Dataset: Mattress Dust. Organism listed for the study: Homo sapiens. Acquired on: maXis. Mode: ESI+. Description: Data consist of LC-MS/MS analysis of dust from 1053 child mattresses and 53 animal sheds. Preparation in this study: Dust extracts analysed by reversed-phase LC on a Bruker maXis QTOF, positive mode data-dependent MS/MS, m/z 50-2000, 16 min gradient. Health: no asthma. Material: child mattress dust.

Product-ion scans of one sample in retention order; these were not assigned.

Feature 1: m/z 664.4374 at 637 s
strong (>30%): 664.4357
medium (5-30%): 144.0755 166.0903 177.1105
weak (<5%): 377.2248

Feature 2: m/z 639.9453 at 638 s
strong (>30%): 133.0872 144.0739 166.0868 177.1113 188.0996 221.1355
medium (5-30%): 210.1155

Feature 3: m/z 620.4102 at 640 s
strong (>30%): 620.4109
weak (<5%): 133.0886 166.0901 177.1120

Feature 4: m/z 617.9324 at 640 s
strong (>30%): 102.0677 133.0848 144.0774 166.0901 177.1122 377.2151 613.3466 615.4393

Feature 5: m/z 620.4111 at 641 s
strong (>30%): 620.4087
medium (5-30%): 133.0845 144.0749 177.1118 188.1016 333.1810
weak (<5%): 166.0871 377.2144 421.2417 613.3282

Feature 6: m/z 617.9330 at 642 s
strong (>30%): 133.0851 144.0740 177.1095 188.1029 421.2491 615.4445

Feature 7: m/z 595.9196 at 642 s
strong (>30%): 133.0851 144.0772 166.0861 177.1116 188.1020 221.1425 499.3682

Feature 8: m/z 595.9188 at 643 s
strong (>30%): 133.0848 144.0771 166.0869 177.1104 188.1032

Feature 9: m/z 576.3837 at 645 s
strong (>30%): 576.3815
medium (5-30%): 295.3101
weak (<5%): 166.0923 188.1028 283.2670

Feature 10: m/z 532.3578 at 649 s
strong (>30%): 532.3572
medium (5-30%): 144.0753 166.0859
weak (<5%): 133.0855 177.1099 333.1852 377.2065 525.2953 529.3657

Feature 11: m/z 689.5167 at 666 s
strong (>30%): 689.5177

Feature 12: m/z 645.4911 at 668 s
strong (>30%): 645.4897

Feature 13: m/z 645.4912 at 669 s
strong (>30%): 645.4904
weak (<5%): 643.4586

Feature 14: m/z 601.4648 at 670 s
strong (>30%): 601.4641
weak (<5%): 295.3048
